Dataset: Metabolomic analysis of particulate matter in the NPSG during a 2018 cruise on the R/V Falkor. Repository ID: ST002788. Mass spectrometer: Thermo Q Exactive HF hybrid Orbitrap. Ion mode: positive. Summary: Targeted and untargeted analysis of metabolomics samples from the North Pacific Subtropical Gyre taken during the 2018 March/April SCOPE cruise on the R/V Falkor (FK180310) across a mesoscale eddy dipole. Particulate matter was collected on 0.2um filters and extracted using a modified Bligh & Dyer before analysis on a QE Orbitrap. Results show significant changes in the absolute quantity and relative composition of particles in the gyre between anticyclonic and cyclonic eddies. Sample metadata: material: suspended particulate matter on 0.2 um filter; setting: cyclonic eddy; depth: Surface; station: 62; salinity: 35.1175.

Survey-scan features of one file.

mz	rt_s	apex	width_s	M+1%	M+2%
282.970	857	1.1e5	95	-	-
84.056	857	1.1e5	4	-	-
240.957	857	1.1e5	7	-	-
166.098	857	1.1e5	7	-	-
226.976	857	9.9e4	7	-	-
96.081	857	8.8e4	343	-	-
139.087	857	8.3e4	11	-	-
165.114	857	8.2e4	101	-	-
153.102	857	7.6e4	15	-	-
112.051	857	6.4e4	361	-	-
84.045	857	5.8e4	41	-	-
130.050	857	4.7e4	30	-	-
102.067	857	4.5e4	16	-	-
468.904	857	4.5e4	24	-	-
122.105	857	3.7e4	7	-	-
102.128	857	1.1e5	605	-	-
98.097	857	4.7e4	34	-	-
166.071	858	1.8e5	363	-	-
128.071	858	6.0e4	360	-	-
299.185	858	3.8e4	6	-	-
352.233	858	3.7e4	6	-	-
336.202	860	2.1e5	281	-	-
408.223	860	6.0e4	267	-	-
227.212	860	5.7e4	93	-	-
261.134	860	4.7e4	71	-	-
286.165	860	4.3e4	48	-	-
154.123	861	5.1e4	271	-	-
251.164	861	4.5e4	23	-	-
408.259	861	3.9e4	9	-	-
94.546	863	2.6e5	15	-	-
406.244	863	6.2e4	196	-	-
85.065	863	6.0e4	281	-	-
98.069	863	5.0e4	213	-	-
96.089	863	3.7e4	7	-	-
332.207	864	7.5e4	154	-	-
390.249	865	4.6e4	8	-	-
272.186	865	4.4e4	19	-	-
292.139	865	4.4e4	90	-	-
119.069	865	4.3e4	16	-	-
140.015	865	4.1e4	23	-	-
258.134	866	7.2e4	142	-	-
394.244	866	5.1e4	244	-	-
143.154	866	4.5e4	57	-	-
295.191	866	4.0e4	47	-	-
243.207	866	3.8e4	15	-	-
335.189	867	5.1e4	11	-	-
229.107	867	4.7e4	14	-	-
225.123	867	4.6e4	13	-	-
95.546	867	4.3e4	8	-	-
142.086	867	4.1e4	10	-	-
240.957	867	3.8e4	7	-	-
94.546	868	2.4e5	11	-	-
233.915	868	1.3e5	375	-	-
204.123	868	1.2e5	374	-	-
183.033	868	6.5e4	140	-	-
253.180	869	5.5e4	124	-	-
285.030	869	4.7e4	12	-	-
275.149	869	4.0e4	20	-	-
334.222	871	4.9e4	242	-	-
165.064	872	1.1e5	8	-	-
142.002	872	4.4e4	11	-	-
366.212	872	4.1e4	49	-	-
121.966	872	3.8e4	9	-	-
94.546	873	2.7e5	21	-	-
126.103	873	1.5e5	7	-	-
85.077	873	1.2e5	5	-	-
102.067	873	1.2e5	4	-	-
112.087	873	6.5e4	7	-	-
117.103	873	5.1e4	17	-	-
223.005	873	4.8e4	10	-	-
128.954	873	4.3e4	8	-	-
232.118	873	4.1e4	17	-	-
153.102	873	4.0e4	32	-	-
131.082	873	3.7e4	6	-	-
101.108	873	3.7e4	16	-	-
316.176	874	5.8e4	215	-	-
246.134	874	5.6e4	172	-	-
184.057	874	4.3e4	18	-	-
266.007	874	3.9e4	14	-	-
241.943	874	3.8e4	17	-	-
337.205	874	3.7e4	29	-	-
179.054	875	9.2e4	234	-	-
313.144	875	6.0e4	267	-	-
127.112	875	5.2e4	55	-	-
327.180	875	4.4e4	17	-	-
124.038	876	1.6e5	361	-	-
192.102	876	4.5e4	98	-	-
95.050	877	7.8e4	7	-	-
84.045	877	3.7e4	22	-	-
187.144	878	5.8e4	232	-	-
143.070	878	4.7e4	27	-	-
335.189	878	4.2e4	35	-	-
304.212	878	4.0e4	22	-	-
149.133	879	5.1e4	118	-	-
290.269	879	4.6e4	53	-	-
231.123	879	4.2e4	23	-	-
277.199	879	4.1e4	10	-	-
127.076	880	1.8e5	542	-	-
324.202	880	9.4e4	264	-	-
113.096	880	4.4e4	85	-	-
251.164	880	4.2e4	7	-	-
223.097	880	4.0e4	45	-	-
259.118	880	3.8e4	28	-	-
120.973	880	3.8e4	8	-	-
183.113	880	3.7e4	16	-	-
289.165	880	3.7e4	13	-	-
115.557	881	4.1e4	19	-	-
106.066	881	4.0e4	27	-	-
87.045	881	3.7e4	11	-	-
410.239	881	3.7e4	15	-	-
169.134	882	8.0e4	245	-	-
184.075	882	4.7e4	30	-	-
330.191	882	3.9e4	12	-	-
141.014	882	3.8e4	12	-	-
287.149	884	3.8e4	26	-	-
63.064	886	1.2e5	306	-	-
95.050	888	8.1e4	19	-	-
329.196	888	3.9e4	9	-	-
130.933	888	3.8e4	10	-	-
357.971	889	4.5e4	7	-	-
148.097	889	3.8e4	15	-	-
251.164	890	4.3e4	14	-	-
352.197	891	6.2e4	106	-	-
294.191	891	5.2e4	252	-	-
138.055	891	4.3e4	83	-	-
277.199	891	3.7e4	11	-	-
352.233	891	3.7e4	18	-	-
94.546	892	2.1e5	16	-	-
116.119	892	3.9e4	16	-	-
338.217	893	4.6e4	153	-	-
229.107	894	4.6e4	59	-	-
273.170	894	4.5e4	21	-	-
294.155	895	3.7e4	13	-	-
90.092	897	8.0e4	401	-	-
149.117	897	5.8e4	50	-	-
315.180	897	5.1e4	37	-	-
327.180	897	4.5e4	17	-	-
111.067	897	3.7e4	7	-	-
83.086	898	3.8e4	18	-	-
94.547	899	2.1e5	15	-	-
183.078	900	4.6e4	71	-	-
142.123	900	4.2e4	6	-	-
106.066	900	4.1e4	16	-	-
143.067	901	4.0e4	10	-	-
98.097	901	4.7e4	81	-	-
337.205	901	3.9e4	14	-	-
168.596	902	5.3e4	19	-	-
437.997	902	4.4e4	40	-	-
184.057	902	4.1e4	12	-	-
112.062	902	3.7e4	16	-	-
130.933	903	4.0e4	12	-	-
153.128	903	3.9e4	24	-	-
226.108	903	3.8e4	19	-	-
226.144	903	3.7e4	17	-	-
130.098	904	6.4e4	8	-	-
102.067	904	6.3e4	10	-	-
142.123	905	3.8e4	9	-	-
174.113	907	7.2e4	296	-	-
184.105	907	4.4e4	11	-	-
143.030	907	4.1e4	15	-	-
243.207	907	3.9e4	11	-	-
249.185	908	4.3e4	11	-	-
366.212	908	4.3e4	14	-	-
364.233	909	9.5e4	218	-	-
185.154	909	4.9e4	74	-	-
360.238	909	4.7e4	104	-	-
223.987	909	4.0e4	17	-	-
129.091	910	7.8e4	232	-	-
285.030	910	4.2e4	30	-	-
167.071	910	4.0e4	17	-	-
191.107	910	4.0e4	106	-	-
256.264	910	3.8e4	8	-	-
95.050	911	7.3e4	18	-	-
175.112	911	4.4e4	50	-	-
127.112	911	4.3e4	9	-	-
140.997	911	3.8e4	9	-	-
390.249	911	3.7e4	16	-	-
251.164	911	3.7e4	9	-	-
225.123	912	4.5e4	6	-	-
196.097	912	4.5e4	120	-	-
220.118	912	4.1e4	55	-	-
275.149	912	4.0e4	37	-	-
143.154	912	3.9e4	17	-	-
94.546	914	2.5e5	31	-	-
169.050	914	1.0e5	255	-	-
173.117	914	4.3e4	25	-	-
207.138	914	4.2e4	18	-	-
295.191	914	4.1e4	8	-	-
378.249	914	4.1e4	9	-	-
237.112	914	4.0e4	11	-	-
410.239	914	4.0e4	6	-	-
232.191	915	4.3e4	19	-	-
160.097	915	4.0e4	22	-	-
130.933	915	4.0e4	16	-	-
313.165	916	4.3e4	65	-	-
304.212	916	4.2e4	17	-	-
289.165	916	3.9e4	12	-	-
83.050	917	4.9e4	132	-	-
95.049	918	6.8e4	6	-	-
231.123	918	4.9e4	113	-	-
160.013	918	4.3e4	22	-	-
90.056	918	3.8e4	11	-	-
221.117	919	3.7e4	12	-	-
277.199	920	4.3e4	25	-	-
183.113	921	4.7e4	16	-	-
286.165	921	4.0e4	6	-	-
185.026	922	4.7e4	137	-	-
142.123	922	4.0e4	7	-	-
126.092	922	4.0e4	11	-	-
106.066	923	3.8e4	59	-	-
140.107	923	4.6e4	14	-	-
231.116	923	4.4e4	59	-	-
299.149	925	5.2e4	129	-	-
145.934	925	4.3e4	44	-	-
207.102	925	4.2e4	25	-	-
390.249	925	3.9e4	9	-	-
167.067	926	1.4e5	362	-	-
325.202	926	4.0e4	17	-	-
226.144	926	3.9e4	16	-	-
125.986	926	3.9e4	8	-	-
318.155	926	3.8e4	15	-	-
418.244	927	5.1e4	69	-	-
161.063	927	4.2e4	23	-	-
117.103	928	4.0e4	18	-	-
112.062	929	3.7e4	10	-	-
93.022	930	3.9e4	30	-	-
154.005	933	3.9e4	13	-	-
95.050	934	7.3e4	17	-	-
149.117	934	5.0e4	38	-	-
141.014	934	4.4e4	17	-	-
287.149	934	4.4e4	27	-	-
272.149	934	3.8e4	21	-	-
94.547	941	2.2e5	39	-	-
125.045	941	2.0e5	357	-	-
153.127	941	4.2e4	90	-	-
232.191	941	4.0e4	8	-	-
179.074	942	1.0e5	21	-	-
143.070	942	5.3e4	229	-	-
325.202	942	4.4e4	36	-	-
141.014	942	4.2e4	15	-	-
366.212	942	4.0e4	15	-	-
201.039	943	1.6e5	339	-	-
143.154	943	4.0e4	19	-	-
165.064	944	1.2e5	7	-	-
221.117	945	4.2e4	21	-	-
277.199	945	3.8e4	32	-	-
335.189	947	4.6e4	46	-	-
277.111	948	8.9e4	20	-	-
113.096	948	4.4e4	58	-	-
286.165	948	4.4e4	23	-	-
128.954	948	4.1e4	23	-	-
202.108	948	3.9e4	49	-	-
95.049	949	6.3e4	4	-	-
304.212	949	4.3e4	26	-	-
336.326	949	3.9e4	16	-	-
94.546	950	2.4e5	20	-	-
171.065	950	1.2e5	230	-	-
251.128	952	5.2e4	121	-	-
184.105	952	4.0e4	26	-	-
167.071	953	5.1e4	50	-	-
294.155	953	4.4e4	15	-	-
125.987	953	4.3e4	4	-	-
228.131	953	3.9e4	11	-	-
242.020	953	3.8e4	41	-	-
101.985	954	8.0e4	344	-	-
250.129	954	6.6e4	229	-	-
121.966	954	4.8e4	8	-	-
167.143	954	4.3e4	18	-	-
297.049	954	4.1e4	9	-	-
119.069	954	4.0e4	73	-	-
313.165	954	3.9e4	20	-	-
352.233	954	4.5e4	15	-	-
84.081	954	4.4e4	23	-	-
141.139	954	3.7e4	7	-	-
139.087	954	3.7e4	30	-	-
128.107	955	3.8e4	13	-	-
95.050	956	8.0e4	17	-	-
346.223	956	6.9e4	236	-	-
183.078	956	4.3e4	13	-	-
390.249	956	4.0e4	39	-	-
136.022	956	3.8e4	8	-	-
112.084	957	5.0e4	165	-	-
207.102	957	4.0e4	26	-	-
130.159	958	7.2e4	365	-	-
219.989	959	3.9e4	26	-	-
450.270	959	3.7e4	10	-	-
140.004	960	1.6e5	340	-	-
179.143	960	5.5e4	143	-	-
295.191	960	4.1e4	14	-	-
94.546	961	2.5e5	16	-	-
87.045	961	3.9e4	15	-	-
223.097	962	4.2e4	35	-	-
147.113	963	6.7e4	39	-	-
272.149	964	4.0e4	57	-	-
105.954	966	4.3e4	51	-	-
286.165	966	3.9e4	8	-	-
138.028	967	1.3e5	359	-	-
160.097	967	4.4e4	83	-	-
143.154	967	4.3e4	10	-	-
226.021	968	1.2e5	337	-	-
183.034	969	3.9e4	30	-	-
95.049	970	7.6e4	5	-	-
93.022	970	3.8e4	21	-	-
94.546	971	2.4e5	11	-	-
207.138	971	3.8e4	12	-	-
278.212	972	5.0e4	89	-	-
313.165	972	4.0e4	15	-	-
91.030	973	3.8e4	63	-	-
126.041	975	1.7e5	358	-	-
198.009	975	1.3e5	346	-	-
165.114	975	4.5e4	76	-	-
214.144	975	4.4e4	26	-	-
314.002	975	1.1e5	317	-	-
95.049	975	7.7e4	8	-	-
84.081	975	4.4e4	42	-	-
202.108	975	3.9e4	9	-	-
143.067	975	3.8e4	191	-	-
314.997	978	1.1e5	327	-	-
360.238	978	4.1e4	17	-	-
94.546	979	2.3e5	23	-	-
240.022	979	1.4e5	260	-	-
241.019	979	1.4e5	244	-	-
140.021	980	2.3e5	360	-	-
200.042	980	1.5e5	336	-	-
280.176	980	4.5e4	164	-	-
352.980	980	4.0e4	10	-	-
140.067	981	5.4e4	296	-	-
391.284	982	5.9e4	329	-	-
125.986	982	4.7e4	35	-	-
279.159	982	4.7e4	64	-	-
261.133	982	4.4e4	12	-	-
332.170	982	4.3e4	119	-	-
337.205	982	4.2e4	20	-	-
336.326	982	3.7e4	9	-	-
350.217	983	8.7e4	265	-	-
95.050	983	7.7e4	9	-	-
192.102	983	4.6e4	23	-	-
175.112	983	4.1e4	20	-	-
253.180	983	4.0e4	106	-	-
207.102	983	4.0e4	14	-	-
154.005	983	3.9e4	8	-	-
325.202	983	3.9e4	33	-	-
117.103	983	3.7e4	20	-	-
173.117	984	4.6e4	70	-	-
241.004	984	4.1e4	118	-	-
106.066	984	3.8e4	15	-	-
327.180	984	3.8e4	14	-	-
287.149	986	4.1e4	13	-	-
251.164	986	3.8e4	23	-	-
143.004	986	4.0e4	7	-	-
207.138	987	3.9e4	30	-	-
227.212	988	4.4e4	70	-	-
225.149	988	4.1e4	61	-	-
232.191	988	4.0e4	7	-	-
220.118	989	4.3e4	20	-	-
183.113	989	3.9e4	8	-	-
87.045	990	4.0e4	6	-	-
216.123	990	3.8e4	9	-	-
94.546	991	2.5e5	34	-	-
95.050	991	7.6e4	6	-	-
214.144	993	4.7e4	154	-	-
222.149	993	4.3e4	52	-	-
229.107	994	4.7e4	63	-	-
243.207	996	3.9e4	27	-	-
218.103	996	3.9e4	7	-	-
95.049	997	5.8e4	4	-	-
183.033	997	3.9e4	11	-	-
352.980	997	3.8e4	16	-	-
142.123	997	4.7e4	145	-	-
277.199	997	4.5e4	32	-	-
143.004	997	3.7e4	5	-	-
241.155	998	4.9e4	148	-	-
335.189	998	3.8e4	41	-	-
152.047	999	6.9e4	386	-	-
139.087	999	4.6e4	29	-	-
110.009	999	3.9e4	37	-	-
191.107	1000	4.1e4	22	-	-
95.049	1001	7.2e4	10	-	-
228.160	1001	4.6e4	38	-	-
167.071	1001	4.6e4	19	-	-
126.103	1001	4.3e4	34	-	-
352.233	1001	4.2e4	54	-	-
410.239	1001	4.2e4	13	-	-
294.155	1001	3.7e4	14	-	-
140.107	1001	3.7e4	57	-	-
105.954	1002	4.1e4	45	-	-
173.081	1004	4.7e4	212	-	-
90.056	1004	3.9e4	22	-	-
256.264	1004	3.7e4	47	-	-
366.212	1005	4.3e4	37	-	-
287.149	1005	4.0e4	21	-	-
190.957	1006	6.0e4	256	-	-
315.180	1006	5.1e4	128	-	-
107.050	1006	4.0e4	18	-	-
292.139	1006	3.8e4	60	-	-
192.102	1007	4.1e4	28	-	-
95.049	1008	6.5e4	8	-	-
360.238	1008	4.1e4	52	-	-
165.114	1009	4.6e4	23	-	-
232.118	1009	3.9e4	20	-	-
